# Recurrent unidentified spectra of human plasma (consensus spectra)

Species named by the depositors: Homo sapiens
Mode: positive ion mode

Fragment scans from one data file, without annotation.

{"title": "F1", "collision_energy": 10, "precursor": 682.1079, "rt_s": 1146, "msms": {"191.0660": 3, "221.1286": 2, "249.1230": 2, "462.2879": 2, "544.9198": 3, "545.2533": 2, "547.3408": 5, "547.8414": 3, "577.2752": 2, "682.1079": 100}}

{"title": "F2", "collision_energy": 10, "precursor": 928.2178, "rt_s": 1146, "msms": {"928.2179": 44, "928.4680": 90, "928.7178": 100}}

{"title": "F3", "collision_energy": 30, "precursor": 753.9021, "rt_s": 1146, "msms": {"70.0649": 85, "71.0680": 3, "72.0806": 19, "86.0962": 9, "110.0710": 51, "111.0742": 3, "120.0804": 4, "136.0754": 3, "155.0811": 4, "213.0865": 4, "263.1388": 100, "264.1422": 13, "287.1501": 12, "304.1767": 9, "310.1392": 9, "322.1510": 3, "372.1665": 3, "421.7007": 7, "422.2022": 3, "464.2140": 5, "527.7394": 4, "698.9257": 3}}

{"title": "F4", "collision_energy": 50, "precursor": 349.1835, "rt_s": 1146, "msms": {"55.0526": 5, "56.9634": 16, "67.0526": 4, "80.9463": 4, "81.0683": 5, "82.9435": 6, "84.9584": 27, "93.0683": 5, "95.0841": 5, "102.9690": 8, "107.0840": 5, "120.9793": 3, "175.9069": 4, "176.9372": 5, "192.9097": 3, "193.9175": 4, "205.0275": 5, "246.9098": 4, "258.8651": 14, "276.8755": 13, "285.8530": 7, "349.1832": 100}}

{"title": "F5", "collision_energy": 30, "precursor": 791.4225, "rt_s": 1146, "msms": {"70.0655": 100, "72.0811": 23, "84.0447": 5, "84.0811": 7, "86.0967": 47, "101.0712": 6, "102.0553": 13, "110.0716": 38, "129.1025": 6, "148.0606": 34, "155.0816": 19, "183.1492": 5, "215.1391": 6, "243.1340": 5, "259.0924": 7, "261.1446": 30, "263.1390": 32, "283.1402": 5, "337.2237": 9, "365.2183": 11, "448.2543": 5, "579.3502": 5}}

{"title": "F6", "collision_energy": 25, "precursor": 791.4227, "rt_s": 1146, "msms": {"70.0653": 84, "72.0810": 27, "86.0966": 69, "102.0551": 16, "110.0714": 19, "129.0659": 10, "129.1023": 10, "148.0606": 65, "155.0815": 29, "243.1341": 15, "259.0925": 15, "261.1445": 100, "263.1390": 36, "283.1398": 21, "337.2234": 15, "365.2183": 25, "372.1764": 16, "390.1877": 11, "466.2652": 11, "579.3498": 17, "727.3931": 17, "728.3858": 10}}

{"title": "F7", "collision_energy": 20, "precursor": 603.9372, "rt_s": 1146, "msms": {"60.0446": 2, "86.0966": 6, "102.0549": 2, "120.0809": 10, "166.0863": 23, "167.0895": 1, "173.1285": 100, "174.1319": 7, "201.0870": 2, "201.1234": 54, "202.1267": 4, "272.1606": 6, "277.1181": 5, "401.2030": 2}}

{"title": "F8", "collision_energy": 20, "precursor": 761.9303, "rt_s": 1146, "msms": {"86.0931": 5, "143.1148": 21, "171.1098": 23, "186.0607": 2, "191.0634": 2, "231.1676": 4, "259.0898": 2, "300.1532": 6, "429.1965": 3, "558.2386": 3, "715.4029": 3, "719.4025": 5, "719.6551": 9, "719.9053": 8, "720.1549": 4, "749.4454": 3, "749.7785": 4, "757.4247": 3, "757.6777": 6, "757.9275": 6, "758.1763": 2, "761.9300": 100}}

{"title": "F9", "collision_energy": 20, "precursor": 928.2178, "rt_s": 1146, "msms": {"80.9441": 3, "86.0926": 2, "120.0618": 3, "129.0987": 5, "134.9991": 2, "159.0882": 2, "216.0949": 15, "329.1788": 5, "457.2380": 3, "638.3286": 2, "661.3637": 3, "684.4028": 8, "685.4099": 2, "696.8845": 5, "697.3853": 3, "753.4255": 3, "753.9289": 3, "861.4664": 2, "898.7037": 3, "898.9562": 4, "902.1047": 3, "928.2189": 100}}

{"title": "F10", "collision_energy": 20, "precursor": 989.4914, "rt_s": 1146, "msms": {"263.1359": 18, "264.1391": 2, "382.1847": 2, "400.1950": 10, "401.1984": 2, "528.2400": 1, "577.2753": 3, "577.7757": 1, "616.2841": 4, "616.7837": 2, "842.3936": 1, "923.9576": 4, "924.2092": 5, "924.4573": 5, "924.9624": 1, "985.4923": 3, "985.7430": 2, "989.4924": 100}}

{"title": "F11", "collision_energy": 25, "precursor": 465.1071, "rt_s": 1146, "msms": {"80.9471": 2, "135.0022": 1, "178.2277": 2, "285.1225": 2, "289.0744": 3, "307.0849": 49, "308.0887": 5, "319.1286": 4, "325.0955": 26, "326.0983": 3, "330.1010": 2, "349.0954": 18, "350.0990": 3, "377.0906": 4, "389.1495": 4, "397.0688": 2, "404.1490": 3, "405.0857": 8, "406.0891": 2, "432.1436": 2, "449.1698": 9, "465.1066": 100}}

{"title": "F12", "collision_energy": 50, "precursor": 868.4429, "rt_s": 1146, "msms": {"70.0650": 100, "72.0806": 24, "84.0443": 11, "86.0963": 23, "101.0707": 5, "102.0548": 7, "110.0711": 8, "115.0862": 5, "129.1019": 6, "140.0815": 5, "158.0922": 6, "171.1127": 12, "173.1284": 7, "175.1187": 14, "181.0970": 17, "186.0870": 6, "199.1074": 8, "201.1234": 5, "212.1030": 6, "255.1452": 13, "272.1716": 12, "285.1559": 5}}

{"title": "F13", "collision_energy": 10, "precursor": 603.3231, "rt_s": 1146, "msms": {"70.0649": 30, "86.0962": 14, "86.9160": 1, "155.0809": 1, "466.2862": 7, "466.9533": 1, "488.2298": 21, "488.5635": 12, "488.8991": 1, "498.9714": 3, "517.9772": 10, "518.3120": 4, "539.5884": 53, "539.9224": 43, "540.2562": 17, "540.5907": 1, "549.9925": 3, "550.3272": 1, "571.5136": 1, "599.9182": 3, "600.3219": 2, "603.3230": 100}}

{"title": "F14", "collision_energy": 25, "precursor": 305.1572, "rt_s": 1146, "msms": {"173.8743": 22, "191.8855": 22, "208.8765": 69, "208.8893": 83, "209.8771": 59, "209.8904": 60, "215.0459": 23, "215.0591": 28, "226.8866": 24, "226.9006": 28, "227.9015": 21, "235.8623": 74, "235.8780": 72, "245.0550": 42, "245.0711": 45, "253.8721": 100, "253.8897": 91, "275.0641": 31, "275.0833": 34, "276.8869": 21, "281.8284": 21, "281.8477": 24}}

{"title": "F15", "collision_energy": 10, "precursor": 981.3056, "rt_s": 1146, "msms": {"201.1239": 5, "272.1606": 8, "356.2181": 3, "978.9069": 5, "981.3133": 100}}

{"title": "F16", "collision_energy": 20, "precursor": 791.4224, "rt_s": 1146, "msms": {"70.0652": 43, "72.0809": 20, "86.0966": 29, "148.0605": 41, "155.0815": 15, "261.1444": 100, "263.1390": 71, "283.1397": 26, "365.2182": 15, "372.1768": 16, "390.1870": 21, "493.2772": 14, "519.2291": 17, "577.2758": 16, "579.3501": 13, "661.3504": 19, "717.8936": 13, "718.3946": 16, "727.3913": 56, "727.8939": 43, "728.3902": 16, "791.4200": 37}}

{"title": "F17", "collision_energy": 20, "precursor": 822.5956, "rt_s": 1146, "msms": {"72.0811": 2, "74.0603": 4, "76.0395": 2, "86.0969": 49, "87.1000": 3, "88.0395": 2, "120.0810": 5, "136.0760": 25, "137.0793": 3, "156.0293": 4, "173.0559": 10, "184.0734": 2, "191.0666": 45, "192.0700": 2, "221.1288": 100, "222.1323": 13, "229.1183": 5, "249.1236": 38, "250.1273": 5, "304.1500": 8, "306.1447": 6, "393.1771": 2}}

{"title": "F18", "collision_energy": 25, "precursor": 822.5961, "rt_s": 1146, "msms": {"69.0700": 3, "74.0602": 4, "86.0967": 58, "87.1000": 3, "88.0393": 3, "120.0810": 9, "136.0759": 43, "145.0607": 2, "156.0293": 5, "173.0558": 10, "177.1024": 3, "184.0728": 4, "191.0664": 32, "221.1286": 100, "222.1325": 11, "223.1079": 3, "229.1184": 7, "249.1234": 25, "249.1603": 3, "250.1271": 4, "304.1504": 5, "306.1451": 5}}

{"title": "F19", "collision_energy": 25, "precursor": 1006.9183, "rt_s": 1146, "msms": {"70.0657": 17, "86.0969": 4, "136.0761": 4, "169.0976": 4, "173.1288": 54, "174.1323": 5, "201.1238": 100, "202.1275": 9, "227.1395": 4, "233.1288": 18, "261.1237": 12, "272.1608": 28, "332.1608": 11, "416.2619": 8, "952.6909": 4, "952.8895": 10, "953.0892": 13, "953.2887": 13, "953.4887": 9, "953.6880": 4, "967.2965": 6, "967.4958": 4}}

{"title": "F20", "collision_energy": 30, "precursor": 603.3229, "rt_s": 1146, "msms": {"70.0648": 100, "71.0681": 4, "72.0803": 2, "86.0960": 21, "110.0709": 20, "120.0804": 3, "127.0862": 8, "136.0753": 2, "155.0812": 9, "185.0917": 2, "213.0867": 14, "263.1387": 39, "264.1422": 5, "287.1500": 8, "288.1527": 2, "304.1764": 6, "310.1393": 3, "312.1551": 4, "379.6764": 2, "421.7008": 2, "488.2292": 3, "488.5647": 2}}

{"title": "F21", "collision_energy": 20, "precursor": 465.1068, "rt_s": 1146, "msms": {"184.0729": 1, "285.1228": 1, "307.0851": 9, "319.1282": 2, "325.0953": 6, "349.0958": 9, "404.1490": 1, "405.0851": 4, "423.0965": 1, "449.1703": 8, "465.1064": 100}}

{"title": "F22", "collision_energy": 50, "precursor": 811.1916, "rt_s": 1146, "msms": {"56.0489": 13, "69.0693": 11, "70.0646": 23, "74.0595": 17, "84.0439": 24, "84.0803": 68, "86.0959": 89, "88.0387": 13, "91.0537": 33, "101.0704": 24, "102.0544": 18, "110.0231": 19, "119.0486": 18, "120.0802": 100, "127.0497": 12, "129.1017": 53, "136.0752": 95, "158.0960": 16, "176.1065": 21, "177.1018": 13, "187.0709": 13, "221.1280": 81}}

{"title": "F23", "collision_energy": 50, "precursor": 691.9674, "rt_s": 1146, "msms": {"56.0494": 11, "70.0650": 26, "74.0600": 18, "83.0601": 8, "84.0444": 43, "84.0806": 84, "86.0964": 72, "101.0709": 16, "102.0549": 20, "110.0711": 100, "120.0806": 71, "129.1021": 78, "130.0496": 9, "155.0926": 25, "158.0921": 9, "165.1019": 8, "197.1282": 13, "215.1388": 9, "221.1285": 11, "249.0981": 14, "266.1245": 17, "288.2029": 8}}

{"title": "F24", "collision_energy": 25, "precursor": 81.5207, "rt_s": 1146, "msms": {"53.0387": 4, "54.0339": 5, "55.0543": 1, "56.9649": 100, "67.0417": 1, "74.9754": 1, "79.0180": 3, "79.0543": 2}}

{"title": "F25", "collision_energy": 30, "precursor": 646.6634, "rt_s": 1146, "msms": {"70.0656": 76, "72.0812": 70, "84.0448": 57, "84.0812": 31, "86.0969": 46, "87.0558": 13, "101.0713": 34, "102.0554": 36, "110.0717": 79, "120.0812": 28, "129.1026": 34, "136.0761": 80, "156.0771": 100, "187.0718": 17, "195.0879": 10, "213.0985": 54, "234.1240": 10, "256.1771": 13, "357.2247": 10, "385.2193": 71, "386.2223": 13, "482.2720": 20}}

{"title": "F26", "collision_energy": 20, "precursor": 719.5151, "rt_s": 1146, "msms": {"70.0654": 7, "86.0967": 7, "173.1286": 79, "174.1321": 7, "201.1236": 100, "202.1272": 10, "233.1286": 5, "272.1606": 37, "680.7795": 11, "680.9225": 25, "681.0654": 37, "681.2084": 33, "681.3516": 23, "681.4945": 15, "681.6380": 8, "690.9279": 6, "691.0704": 17, "691.2137": 22, "691.3566": 21, "691.4998": 16, "691.6432": 10, "691.7862": 6}}

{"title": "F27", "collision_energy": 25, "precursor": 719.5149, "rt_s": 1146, "msms": {"70.0656": 24, "84.0448": 4, "86.0968": 15, "101.0713": 5, "102.0553": 4, "129.1026": 4, "136.0760": 7, "141.1026": 10, "169.0974": 8, "173.1288": 100, "174.1322": 8, "201.1236": 99, "202.1272": 8, "233.1286": 15, "261.1236": 9, "272.1608": 26, "332.1604": 5, "416.2615": 6, "518.5826": 8, "518.9178": 6, "524.6334": 6, "524.9673": 5}}

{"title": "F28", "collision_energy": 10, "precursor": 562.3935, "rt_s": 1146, "msms": {"148.3663": 4, "148.3845": 4, "148.3988": 2, "562.3936": 100}}

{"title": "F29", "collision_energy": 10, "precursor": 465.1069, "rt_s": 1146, "msms": {"178.2278": 3, "465.1064": 100}}

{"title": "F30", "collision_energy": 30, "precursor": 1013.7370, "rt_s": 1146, "msms": {"74.0602": 3, "86.0946": 14, "86.0973": 2, "101.0711": 3, "120.0790": 8, "129.1004": 2, "136.0739": 8, "173.0543": 2, "176.1064": 3, "177.1010": 4, "191.0651": 8, "205.0964": 2, "221.1274": 100, "222.1309": 10, "223.1067": 2, "229.1173": 4, "249.1224": 16, "249.1589": 2, "250.1258": 2, "251.1016": 2, "304.1494": 3, "306.1437": 4}}

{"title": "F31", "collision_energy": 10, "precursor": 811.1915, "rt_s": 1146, "msms": {"86.0964": 9, "173.0557": 3, "191.0655": 39, "221.1277": 79, "222.1314": 10, "249.1226": 84, "250.1262": 11, "304.1499": 6, "306.1442": 4, "393.1768": 4, "811.1923": 100}}

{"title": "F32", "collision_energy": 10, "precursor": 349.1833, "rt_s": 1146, "msms": {"349.1829": 100}}

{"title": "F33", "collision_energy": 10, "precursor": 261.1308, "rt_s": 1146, "msms": {"261.1308": 100, "261.1595": 3, "261.1839": 1, "261.2211": 4}}

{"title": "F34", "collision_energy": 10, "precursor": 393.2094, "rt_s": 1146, "msms": {"324.8929": 2, "393.2094": 100}}

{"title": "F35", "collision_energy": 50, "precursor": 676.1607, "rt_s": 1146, "msms": {"56.0489": 11, "60.0439": 12, "69.0694": 11, "70.0647": 21, "74.0595": 15, "84.0439": 24, "84.0803": 55, "86.0960": 86, "88.0388": 21, "91.0537": 34, "101.0704": 17, "102.0545": 17, "110.0232": 26, "119.0487": 21, "120.0803": 75, "129.1018": 45, "136.0752": 100, "156.0286": 12, "176.1065": 15, "187.0709": 10, "191.0659": 12, "221.1280": 62}}

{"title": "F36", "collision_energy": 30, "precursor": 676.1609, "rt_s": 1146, "msms": {"60.0442": 5, "69.0697": 7, "74.0598": 7, "76.0391": 9, "86.0962": 84, "88.0391": 13, "101.0707": 7, "110.0234": 8, "119.0490": 5, "120.0805": 20, "129.1020": 8, "136.0754": 92, "137.0788": 7, "145.0605": 6, "156.0289": 14, "173.0555": 14, "177.1021": 6, "187.0712": 6, "191.0661": 34, "221.1283": 100, "222.1319": 13, "249.1232": 14}}

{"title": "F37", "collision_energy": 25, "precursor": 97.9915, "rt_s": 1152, "msms": {"55.9345": 12, "56.0495": 1, "56.9423": 3, "56.9650": 100, "70.0652": 3, "72.9373": 7, "90.9477": 1, "97.9913": 2}}

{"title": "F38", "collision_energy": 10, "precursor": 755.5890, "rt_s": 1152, "msms": {"173.1281": 16, "201.1227": 28, "202.1271": 2, "227.1389": 1, "272.1601": 28, "273.1636": 3, "701.3586": 3, "701.5591": 7, "701.7611": 4, "701.9615": 4, "715.5658": 2, "715.7663": 3, "715.9665": 6, "716.1687": 2, "755.5890": 100}}

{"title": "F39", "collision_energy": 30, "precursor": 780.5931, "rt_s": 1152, "msms": {"69.0701": 5, "74.0603": 8, "76.0395": 4, "84.0445": 4, "86.0967": 83, "88.0395": 7, "101.0712": 8, "110.0238": 4, "120.0810": 19, "129.1024": 8, "136.0759": 78, "137.0792": 6, "156.0293": 9, "173.0559": 12, "177.1023": 5, "187.0713": 4, "191.0664": 30, "201.1235": 4, "221.1286": 100, "222.1322": 12, "229.1185": 7, "249.1235": 16}}

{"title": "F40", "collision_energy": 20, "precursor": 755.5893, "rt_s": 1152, "msms": {"70.0647": 3, "86.0960": 4, "129.1017": 3, "173.1280": 89, "174.1315": 7, "201.1229": 100, "202.1265": 9, "227.1387": 5, "233.1279": 3, "272.1601": 50, "273.1637": 6, "331.2336": 3, "701.3589": 12, "701.5590": 22, "701.7594": 20, "701.9595": 14, "702.1595": 8, "715.5658": 7, "715.7666": 13, "715.9665": 12, "716.1671": 9, "716.3667": 5}}

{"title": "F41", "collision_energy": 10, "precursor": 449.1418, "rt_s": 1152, "msms": {"273.1094": 1, "449.1414": 100}}

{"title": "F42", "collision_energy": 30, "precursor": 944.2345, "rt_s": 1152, "msms": {"70.0623": 21, "84.0790": 17, "86.0946": 13, "101.0687": 4, "120.0790": 5, "129.1005": 68, "136.0740": 10, "141.1005": 8, "169.0954": 9, "173.1268": 82, "174.1302": 7, "201.1218": 100, "202.1254": 9, "218.1483": 28, "233.1269": 39, "234.1304": 5, "242.1848": 7, "261.1218": 24, "272.1590": 18, "331.2327": 9, "332.1591": 19, "460.2178": 4}}

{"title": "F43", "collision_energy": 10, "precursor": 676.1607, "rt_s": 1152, "msms": {"76.0382": 23, "86.0954": 15, "156.0284": 2, "173.0547": 12, "191.0653": 100, "192.0690": 6, "221.1280": 5, "249.1225": 7, "304.1496": 3, "663.6562": 6, "663.8225": 14, "663.9895": 15, "664.1561": 15, "664.3234": 6, "664.4903": 4, "664.6563": 2, "673.1572": 3, "673.3264": 7, "673.4929": 8, "673.6596": 6, "673.8257": 3, "676.1601": 36}}

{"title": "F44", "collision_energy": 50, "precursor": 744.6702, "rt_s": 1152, "msms": {"56.0497": 20, "60.0446": 39, "70.0653": 32, "84.0446": 46, "84.0809": 25, "86.0966": 100, "102.0551": 49, "110.0714": 68, "120.0809": 49, "126.0551": 67, "129.1024": 29, "154.0499": 32, "159.0765": 22, "171.0765": 29, "173.0922": 26, "173.1286": 27, "189.0871": 83, "201.0871": 20, "209.1033": 25, "217.0820": 52, "231.1241": 58, "256.0928": 21}}

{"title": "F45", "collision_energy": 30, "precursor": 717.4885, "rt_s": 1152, "msms": {"70.0652": 1, "86.0963": 1, "717.4877": 100}}

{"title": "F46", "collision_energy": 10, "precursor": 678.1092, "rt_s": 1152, "msms": {"263.1382": 1, "462.2862": 1, "539.5877": 4, "539.9214": 3, "540.2568": 1, "547.3402": 5, "547.8414": 3, "577.2751": 2, "678.1095": 100}}

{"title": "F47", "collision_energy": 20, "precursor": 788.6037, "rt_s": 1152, "msms": {"70.0638": 21, "72.0794": 9, "86.0954": 1, "110.0703": 8, "184.0723": 2, "263.1379": 100, "264.1412": 14, "310.1393": 1, "400.1974": 1, "421.6998": 8, "422.2018": 3, "464.2132": 2, "527.7405": 10, "528.2410": 6, "528.7429": 2, "577.2742": 32, "577.7759": 21, "578.2776": 6, "759.3902": 1, "785.1999": 1, "785.8002": 1, "788.6038": 65}}

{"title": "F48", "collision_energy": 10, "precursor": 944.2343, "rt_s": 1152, "msms": {"272.1606": 2, "944.2351": 100}}

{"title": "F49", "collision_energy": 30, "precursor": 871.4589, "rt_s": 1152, "msms": {"70.0635": 100, "71.0668": 4, "72.0792": 9, "86.0948": 28, "110.0697": 30, "127.0850": 3, "129.1007": 15, "155.0800": 13, "157.0956": 4, "235.1175": 4, "263.1377": 93, "264.1413": 12, "310.1386": 13, "372.1655": 3, "381.2120": 4, "382.1866": 4, "400.1970": 5, "409.2075": 4, "418.2078": 6, "421.6999": 3, "464.2129": 10, "527.7407": 4}}

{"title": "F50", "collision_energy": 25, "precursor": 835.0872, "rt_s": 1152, "msms": {"70.0656": 11, "74.0605": 13, "86.0969": 15, "120.0812": 17, "136.0761": 2, "141.1026": 3, "166.0866": 33, "167.0899": 3, "169.0975": 4, "173.1288": 78, "174.1323": 6, "201.1237": 100, "202.1274": 8, "227.1394": 4, "233.1288": 10, "249.1237": 4, "261.1236": 7, "267.1343": 39, "268.1377": 5, "272.1608": 26, "273.1645": 3, "332.1608": 6}}

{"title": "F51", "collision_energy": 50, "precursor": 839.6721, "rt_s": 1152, "msms": {"55.0547": 5, "70.0656": 100, "71.0689": 4, "72.0812": 56, "84.0448": 10, "84.0812": 21, "86.0968": 15, "101.0713": 6, "117.1026": 14, "120.0812": 17, "129.1026": 19, "136.0761": 25, "152.0710": 4, "159.0920": 5, "181.0975": 4, "194.0815": 5, "229.1550": 11, "233.1288": 19, "239.1506": 5, "240.1345": 5, "249.1601": 4, "261.1237": 5}}

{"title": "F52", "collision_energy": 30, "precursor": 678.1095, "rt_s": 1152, "msms": {"70.0648": 100, "71.0681": 4, "72.0804": 12, "86.0961": 17, "110.0710": 26, "127.0863": 9, "155.0813": 37, "156.0845": 3, "213.0869": 3, "226.1549": 2, "254.1499": 13, "263.1389": 50, "264.1424": 7, "310.1397": 8, "339.2389": 2, "349.2045": 2, "405.7455": 2, "418.2087": 2, "421.7010": 2, "464.2141": 4, "488.2301": 2, "490.7985": 2}}

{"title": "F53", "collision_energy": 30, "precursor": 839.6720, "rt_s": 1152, "msms": {"55.0546": 5, "70.0655": 54, "72.0812": 100, "73.0846": 4, "86.0968": 7, "117.1026": 48, "129.1026": 6, "132.1022": 11, "136.0760": 7, "194.0814": 9, "200.1396": 5, "209.0923": 6, "211.1080": 27, "228.1345": 45, "229.1549": 77, "230.1585": 8, "233.1287": 32, "234.1323": 4, "261.1236": 23, "340.1868": 3, "374.2076": 4, "489.2341": 5}}

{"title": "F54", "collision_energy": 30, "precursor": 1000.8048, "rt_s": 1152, "msms": {"70.0656": 24, "72.0812": 6, "84.0812": 40, "86.0969": 17, "120.0812": 15, "129.1026": 100, "226.1190": 12, "226.1553": 7, "244.1659": 36, "270.1088": 7, "283.1404": 19, "301.1509": 11, "383.1928": 6, "396.2243": 28, "414.2349": 35, "415.2380": 6, "561.3033": 11, "723.4393": 7, "760.3992": 7, "787.3623": 8, "819.3606": 9, "819.8626": 8}}

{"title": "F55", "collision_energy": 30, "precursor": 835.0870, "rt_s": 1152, "msms": {"70.0655": 26, "74.0604": 17, "86.0968": 24, "101.0713": 4, "120.0811": 24, "136.0760": 7, "141.1025": 6, "166.0865": 32, "169.0974": 6, "173.1287": 100, "174.1321": 7, "201.1236": 85, "202.1273": 7, "221.1287": 3, "233.1287": 22, "249.1236": 5, "261.1236": 14, "267.1341": 30, "268.1375": 4, "272.1608": 15, "332.1606": 12, "460.2192": 4}}

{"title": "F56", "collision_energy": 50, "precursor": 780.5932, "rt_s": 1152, "msms": {"56.0497": 12, "70.0654": 35, "74.0602": 18, "84.0446": 25, "84.0810": 57, "86.0966": 99, "88.0395": 15, "91.0544": 32, "101.0711": 23, "102.0551": 19, "110.0238": 18, "119.0493": 20, "120.0810": 90, "129.1024": 46, "136.0758": 100, "156.0292": 11, "158.0966": 13, "176.1072": 20, "177.1024": 12, "184.0722": 11, "187.0714": 12, "221.1286": 77}}

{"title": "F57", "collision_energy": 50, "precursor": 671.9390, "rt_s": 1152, "msms": {"55.0547": 6, "70.0655": 100, "71.0689": 4, "72.0812": 57, "84.0448": 11, "84.0812": 18, "86.0968": 15, "101.0713": 5, "117.1026": 13, "120.0811": 16, "129.1026": 15, "136.0760": 25, "152.0709": 4, "159.0919": 6, "181.0974": 4, "194.0815": 5, "211.1080": 3, "229.1549": 11, "233.1287": 13, "239.1504": 4, "240.1345": 4, "249.1601": 4}}

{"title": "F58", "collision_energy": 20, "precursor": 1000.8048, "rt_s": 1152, "msms": {"129.1026": 18, "244.1659": 10, "283.1405": 7, "301.1507": 7, "396.2243": 10, "414.2347": 24, "561.3030": 18, "618.3244": 7, "642.3712": 25, "642.8729": 16, "643.3740": 5, "690.8979": 6, "691.3991": 5, "819.3608": 46, "819.8623": 38, "820.3632": 19, "820.8634": 6, "974.1526": 55, "974.4865": 100, "974.8201": 76, "975.1542": 48, "975.4880": 17}}

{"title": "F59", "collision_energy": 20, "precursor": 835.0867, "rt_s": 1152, "msms": {"70.0655": 3, "74.0604": 6, "86.0967": 7, "120.0811": 11, "166.0865": 29, "173.1287": 53, "174.1322": 4, "201.1236": 100, "202.1272": 9, "227.1393": 4, "233.1287": 3, "267.1342": 40, "268.1376": 5, "272.1607": 48, "273.1643": 6, "689.6752": 3, "690.0103": 3, "744.7024": 12, "745.0365": 14, "745.3708": 9, "745.7053": 4, "768.7156": 6}}

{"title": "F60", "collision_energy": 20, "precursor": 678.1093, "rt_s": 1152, "msms": {"70.0648": 75, "72.0804": 13, "86.0961": 34, "110.0710": 16, "155.0812": 50, "254.1498": 45, "263.1388": 100, "264.1423": 13, "367.2337": 15, "462.2875": 13, "464.2141": 18, "490.7980": 24, "491.2994": 11, "533.3428": 12, "539.5881": 51, "539.9225": 47, "540.2566": 21, "547.3403": 29, "547.8416": 16, "577.2754": 19, "577.7767": 11, "678.1095": 63}}
